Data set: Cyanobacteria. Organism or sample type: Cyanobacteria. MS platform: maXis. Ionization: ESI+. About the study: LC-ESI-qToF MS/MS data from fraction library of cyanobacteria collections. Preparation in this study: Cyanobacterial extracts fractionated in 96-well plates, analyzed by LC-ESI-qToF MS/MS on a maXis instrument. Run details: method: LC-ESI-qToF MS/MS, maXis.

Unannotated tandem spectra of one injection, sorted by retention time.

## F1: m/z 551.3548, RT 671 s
94.076 10%; 135.119 7%; 186.092 8%; 199.098 7%; 226.945 16%;
227.194 8%; 265.967 8%; 276.270 10%; 278.245 8%; 284.182 9%;
295.156 11%; 310.344 8%; 366.915 8%; 425.220 8%; 427.212 9%;
465.260 13%; 481.262 17%; 483.286 11%; 483.938 9%; 497.297 9%;
503.261 9%; 505.289 9%; 508.493 8%; 548.465 58%; 548.561 9%;
548.595 8%; 549.467 27%; 551.354 100%

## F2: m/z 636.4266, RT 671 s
133.102 11%; 158.963 20%; 197.972 16%; 200.095 11%; 226.951 69%;
227.961 11%; 284.276 11%; 315.085 12%; 336.222 13%; 348.725 11%;
362.926 56%; 364.924 11%; 366.226 12%; 396.224 11%; 397.222 18%;
420.213 19%; 430.911 32%; 433.086 11%; 438.230 18%; 439.233 11%;
465.265 14%; 498.899 13%; 569.317 19%; 629.450 11%; 633.412 17%;
633.477 13%; 634.411 12%; 636.420 100%

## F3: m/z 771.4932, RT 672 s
122.095 7%; 158.962 16%; 158.985 7%; 197.968 6%; 202.073 7%;
226.952 49%; 281.170 8%; 294.159 7%; 362.930 27%; 401.948 9%;
430.910 20%; 447.922 6%; 460.294 7%; 469.933 10%; 494.560 7%;
498.901 16%; 499.903 8%; 513.820 7%; 566.891 18%; 636.416 17%;
636.896 8%; 637.428 7%; 652.369 8%; 704.421 8%; 705.604 8%;
708.461 8%; 769.007 6%; 771.486 100%

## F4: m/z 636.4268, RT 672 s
113.059 10%; 158.965 14%; 177.113 11%; 187.131 10%; 207.140 12%;
226.953 25%; 244.136 10%; 257.895 10%; 344.298 14%; 348.242 12%;
362.928 32%; 363.932 10%; 364.947 13%; 396.208 16%; 420.219 27%;
430.913 75%; 438.353 12%; 454.284 13%; 498.908 21%; 569.320 14%;
570.320 14%; 592.828 10%; 615.462 11%; 619.468 11%; 620.350 11%;
633.404 11%; 634.731 10%; 636.424 100%

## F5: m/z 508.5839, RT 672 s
93.069 7%; 95.089 9%; 129.986 11%; 156.072 8%; 226.948 7%;
232.128 7%; 253.281 9%; 254.277 7%; 257.097 7%; 264.258 8%;
280.207 7%; 283.320 7%; 284.333 7%; 287.162 7%; 293.245 9%;
320.189 7%; 398.735 10%; 436.090 8%; 437.231 7%; 441.302 7%;
465.513 7%; 466.527 8%; 469.334 41%; 469.464 11%; 470.343 8%;
505.378 7%; 505.506 10%; 508.580 100%

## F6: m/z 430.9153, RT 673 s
129.990 4%; 149.021 6%; 158.962 12%; 177.124 4%; 195.035 4%;
226.951 100%; 228.958 5%; 265.958 6%; 294.943 12%; 415.268 4%;
417.278 4%; 429.167 6%; 429.232 7%; 429.315 27%

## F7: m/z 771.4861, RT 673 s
158.964 9%; 226.951 30%; 265.960 9%; 287.186 7%; 326.210 7%;
327.866 7%; 330.137 7%; 362.925 25%; 420.892 7%; 430.914 24%;
469.934 8%; 495.567 7%; 498.906 38%; 498.993 10%; 524.372 7%;
566.885 31%; 573.346 7%; 634.874 13%; 636.423 9%; 637.431 7%;
677.184 7%; 694.105 7%; 704.402 13%; 733.238 7%; 766.851 7%;
767.553 7%; 769.439 9%; 771.486 100%

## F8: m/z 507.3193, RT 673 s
158.959 58%; 219.143 45%; 252.275 52%; 264.267 40%; 283.139 47%;
289.088 40%; 368.064 41%; 407.200 49%; 433.732 64%; 437.238 98%;
438.231 43%; 439.196 41%; 440.161 40%; 441.313 55%; 441.752 48%;
442.306 48%; 459.210 42%; 464.063 45%; 469.328 100%; 470.326 66%;
490.460 82%; 504.278 41%; 504.516 70%; 505.150 41%; 505.294 49%;
505.347 43%; 505.521 92%; 505.774 52%

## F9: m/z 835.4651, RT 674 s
165.098 4%; 173.081 4%; 217.141 4%; 226.950 31%; 252.161 4%;
265.958 5%; 272.179 4%; 333.879 4%; 362.924 11%; 430.916 11%;
446.268 5%; 455.162 4%; 455.311 4%; 491.890 4%; 498.899 10%;
566.886 10%; 567.911 9%; 634.882 6%; 636.434 4%; 702.873 14%;
771.470 4%; 809.876 4%; 817.522 4%; 820.946 4%; 832.558 9%;
833.457 4%; 833.495 4%; 835.458 100%

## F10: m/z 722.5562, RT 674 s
142.937 10%; 158.965 10%; 226.951 22%; 278.208 10%; 369.963 10%;
408.325 10%; 416.774 11%; 454.165 11%; 475.789 12%; 494.591 10%;
495.330 9%; 499.458 13%; 548.347 10%; 560.494 11%; 617.413 10%;
685.445 18%; 686.439 13%; 687.915 12%; 704.213 11%; 707.719 11%;
707.952 10%; 708.477 15%; 718.812 21%; 719.820 27%; 720.382 22%;
720.811 16%; 720.950 10%; 722.552 100%

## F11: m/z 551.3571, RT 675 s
122.097 8%; 127.037 6%; 158.966 10%; 226.960 8%; 266.168 7%;
266.983 8%; 279.191 6%; 282.958 7%; 287.159 8%; 301.125 6%;
322.339 6%; 349.923 6%; 367.086 8%; 371.113 8%; 445.293 6%;
461.772 6%; 464.517 15%; 469.920 6%; 481.264 18%; 481.480 8%;
503.243 11%; 509.269 6%; 532.470 7%; 534.450 7%; 548.467 39%;
549.333 6%; 549.466 16%; 551.353 100%

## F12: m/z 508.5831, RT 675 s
135.005 9%; 150.125 7%; 151.980 10%; 208.877 7%; 226.258 6%;
254.140 10%; 267.120 9%; 287.135 7%; 318.020 8%; 318.794 8%;
344.301 8%; 375.199 11%; 382.276 8%; 383.273 9%; 437.232 22%;
438.234 10%; 441.300 8%; 465.530 7%; 467.671 11%; 469.323 46%;
470.340 10%; 475.299 8%; 490.453 7%; 503.058 7%; 505.513 7%;
506.403 8%; 506.558 9%; 508.578 100%

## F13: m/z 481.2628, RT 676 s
107.083 3%; 134.121 4%; 189.093 4%; 199.097 4%; 226.079 4%;
226.948 5%; 247.208 7%; 252.269 4%; 256.274 5%; 315.127 4%;
341.192 4%; 342.259 4%; 357.072 6%; 395.162 4%; 419.216 4%;
436.368 4%; 441.299 31%; 442.300 6%; 446.273 4%; 454.225 3%;
473.093 3%; 478.288 3%; 479.240 5%; 479.286 7%; 479.330 3%;
479.373 5%; 479.421 4%; 481.260 100%

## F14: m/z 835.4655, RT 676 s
102.027 10%; 226.909 12%; 226.952 84%; 227.965 12%; 260.195 10%;
311.919 10%; 430.918 14%; 495.858 11%; 498.663 10%; 498.896 14%;
563.410 12%; 566.890 14%; 581.270 10%; 618.369 12%; 620.890 11%;
634.413 11%; 634.866 12%; 641.324 10%; 702.865 41%; 736.465 12%;
755.818 12%; 770.874 11%; 790.184 13%; 809.190 14%; 809.864 11%;
831.891 11%; 832.620 15%; 835.461 100%

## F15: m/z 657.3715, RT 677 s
163.107 10%; 182.910 10%; 207.136 13%; 211.138 10%; 226.953 10%;
242.896 11%; 359.862 11%; 388.845 10%; 401.318 10%; 456.848 14%;
475.807 10%; 492.531 10%; 495.587 9%; 524.826 20%; 537.893 10%;
548.847 11%; 550.487 10%; 573.474 11%; 577.389 12%; 587.037 14%;
593.386 11%; 609.271 10%; 653.884 11%; 654.416 13%; 654.516 9%;
655.379 33%; 655.459 10%; 657.368 100%

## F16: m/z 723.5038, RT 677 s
187.090 4%; 226.952 7%; 265.960 4%; 362.926 4%; 373.279 3%;
381.266 4%; 388.250 3%; 432.316 4%; 451.012 3%; 469.921 3%;
550.500 4%; 551.368 5%; 605.402 3%; 634.855 4%; 657.375 5%;
685.437 5%; 687.468 3%; 692.424 3%; 697.439 5%; 706.507 4%;
707.201 4%; 719.814 4%; 720.432 3%; 720.820 6%; 721.477 6%;
721.548 5%; 721.828 4%; 723.502 100%

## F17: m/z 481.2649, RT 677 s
141.161 5%; 167.035 6%; 255.294 6%; 256.268 5%; 257.269 6%;
374.241 5%; 392.812 8%; 395.182 5%; 395.242 5%; 407.273 5%;
411.235 7%; 434.155 6%; 440.966 7%; 441.303 19%; 442.292 4%;
442.318 6%; 478.512 6%; 479.244 5%; 479.282 5%; 479.354 6%;
479.400 5%; 479.492 6%; 481.262 100%

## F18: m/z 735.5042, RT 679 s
121.101 1%; 158.964 1%; 226.951 3%; 267.840 1%; 283.227 2%;
315.883 1%; 325.270 1%; 326.272 1%; 362.925 3%; 430.916 5%;
439.279 1%; 445.310 1%; 467.260 4%; 468.267 4%; 498.903 1%;
509.306 12%; 510.312 3%; 511.309 2%; 566.886 1%; 686.940 1%;
700.200 1%; 711.829 1%; 732.727 1%; 732.830 2%; 733.431 1%;
733.490 2%; 733.829 1%; 735.502 100%

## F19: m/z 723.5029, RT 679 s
135.086 41%; 157.081 36%; 158.963 34%; 200.086 35%; 226.950 30%;
331.168 31%; 371.167 34%; 376.291 30%; 430.773 31%; 460.400 29%;
518.323 31%; 528.390 37%; 537.238 29%; 547.351 32%; 577.872 36%;
592.813 30%; 597.377 39%; 641.354 44%; 657.559 32%; 658.335 30%;
658.383 46%; 668.778 34%; 685.441 36%; 685.709 32%; 686.416 36%;
697.138 34%; 705.461 37%; 723.497 100%

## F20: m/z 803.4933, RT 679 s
226.951 29%; 227.957 5%; 252.889 5%; 325.275 5%; 386.255 5%;
437.100 5%; 439.124 6%; 467.261 12%; 481.319 5%; 487.328 5%;
497.330 5%; 509.310 18%; 522.589 7%; 547.341 5%; 565.363 5%;
603.600 5%; 639.944 5%; 735.501 100%; 736.507 32%; 736.600 5%;
737.511 12%; 756.185 5%; 780.168 5%; 788.780 5%; 800.536 6%;
801.069 5%; 801.461 5%; 801.613 7%

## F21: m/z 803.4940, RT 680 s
158.965 13%; 167.148 7%; 226.952 53%; 265.957 6%; 273.695 8%;
379.914 7%; 393.178 6%; 430.912 15%; 432.266 7%; 459.286 7%;
467.260 14%; 489.298 7%; 498.903 13%; 509.310 24%; 522.590 12%;
538.277 7%; 549.308 8%; 570.371 7%; 682.393 7%; 735.500 100%;
736.503 55%; 737.507 27%; 778.851 7%; 799.468 11%; 800.464 9%;
800.506 7%; 800.619 9%; 803.495 11%

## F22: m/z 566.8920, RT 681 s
156.994 15%; 158.965 43%; 226.951 100%; 268.286 15%; 282.303 12%;
294.943 37%; 313.273 21%; 362.924 77%; 381.700 18%; 430.915 47%;
437.246 12%; 444.165 13%; 456.318 16%; 464.531 13%; 465.526 15%;
483.789 19%; 485.353 12%; 496.279 12%; 512.256 14%; 520.437 15%;
520.587 17%; 525.279 12%; 535.307 13%; 549.479 16%; 550.504 13%;
564.462 22%; 564.604 27%; 565.018 16%

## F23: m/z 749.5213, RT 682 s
143.111 1%; 226.950 5%; 229.143 1%; 241.145 1%; 292.180 1%;
314.288 1%; 363.266 1%; 399.301 1%; 411.309 1%; 413.888 1%;
445.942 1%; 474.940 1%; 547.348 1%; 683.437 1%; 697.709 1%;
713.548 1%; 732.966 1%; 733.505 1%; 733.737 2%; 745.404 2%;
745.836 2%; 746.170 2%; 746.440 1%; 746.842 6%; 747.457 2%;
747.534 1%; 747.851 4%; 749.519 100%

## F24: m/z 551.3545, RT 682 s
95.093 10%; 127.036 8%; 191.238 6%; 200.106 7%; 200.955 6%;
209.042 6%; 254.284 7%; 271.149 7%; 282.319 7%; 287.160 6%;
325.274 6%; 339.218 8%; 353.145 6%; 366.413 6%; 368.779 7%;
394.440 7%; 464.512 6%; 466.241 6%; 481.262 30%; 482.273 6%;
493.558 11%; 503.251 9%; 504.240 6%; 548.317 8%; 548.373 14%;
548.571 14%; 549.366 7%; 551.357 100%

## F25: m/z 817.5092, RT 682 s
95.871 11%; 135.008 10%; 226.955 39%; 238.912 10%; 265.964 9%;
273.199 11%; 300.909 11%; 360.256 11%; 377.116 9%; 394.740 11%;
430.903 10%; 447.878 9%; 503.324 9%; 508.930 10%; 553.512 9%;
593.388 10%; 651.417 20%; 678.907 9%; 707.495 10%; 749.520 100%;
750.520 48%; 751.516 15%; 751.530 12%; 764.491 9%; 793.845 10%;
795.208 10%; 808.248 9%; 815.515 88%

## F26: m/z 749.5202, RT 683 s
175.133 8%; 226.953 15%; 243.102 9%; 253.105 8%; 303.188 7%;
306.876 9%; 311.155 8%; 316.143 8%; 362.927 8%; 388.847 8%;
398.267 10%; 461.795 10%; 484.294 7%; 491.230 8%; 495.279 7%;
560.845 7%; 611.501 7%; 613.323 10%; 683.434 11%; 684.425 9%;
685.394 8%; 733.732 8%; 745.436 10%; 745.831 13%; 746.847 35%;
747.515 9%; 747.858 17%; 749.520 100%

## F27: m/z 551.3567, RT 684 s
109.101 7%; 119.084 5%; 136.116 5%; 142.059 7%; 193.122 5%;
204.088 5%; 267.121 6%; 268.267 6%; 276.956 6%; 298.325 5%;
338.028 5%; 464.545 5%; 465.232 5%; 481.260 5%; 482.270 11%;
503.256 12%; 518.307 6%; 520.580 6%; 544.391 6%; 548.247 6%;
548.457 5%; 548.593 6%; 549.330 7%; 549.370 7%; 549.520 6%;
549.586 8%; 549.838 7%; 551.358 100%

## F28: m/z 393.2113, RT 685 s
80.024 4%; 158.966 9%; 168.117 5%; 173.079 5%; 178.023 4%;
216.924 4%; 226.964 5%; 305.156 4%; 308.314 4%; 362.192 5%;
391.169 5%; 391.206 3%; 393.211 100%

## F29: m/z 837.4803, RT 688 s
158.963 8%; 226.954 34%; 265.960 10%; 291.198 7%; 362.925 16%;
430.913 24%; 498.897 13%; 507.194 10%; 508.197 7%; 510.807 8%;
523.606 8%; 557.460 7%; 566.895 21%; 567.277 8%; 585.443 10%;
586.455 7%; 592.863 7%; 702.862 11%; 711.379 7%; 770.857 7%;
771.490 11%; 772.481 14%; 785.644 7%; 809.208 7%; 821.586 7%;
834.561 12%; 835.456 10%; 837.477 100%

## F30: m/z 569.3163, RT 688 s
122.095 8%; 129.986 9%; 158.965 19%; 197.989 9%; 203.244 9%;
226.953 39%; 241.281 10%; 265.960 10%; 287.159 14%; 294.936 17%;
300.881 9%; 324.369 9%; 348.183 11%; 355.200 12%; 362.929 21%;
381.981 11%; 430.912 9%; 435.251 8%; 465.231 10%; 481.271 10%;
494.583 10%; 538.989 10%; 566.188 9%; 566.277 11%; 566.334 14%;
566.367 11%; 567.292 19%; 569.319 100%
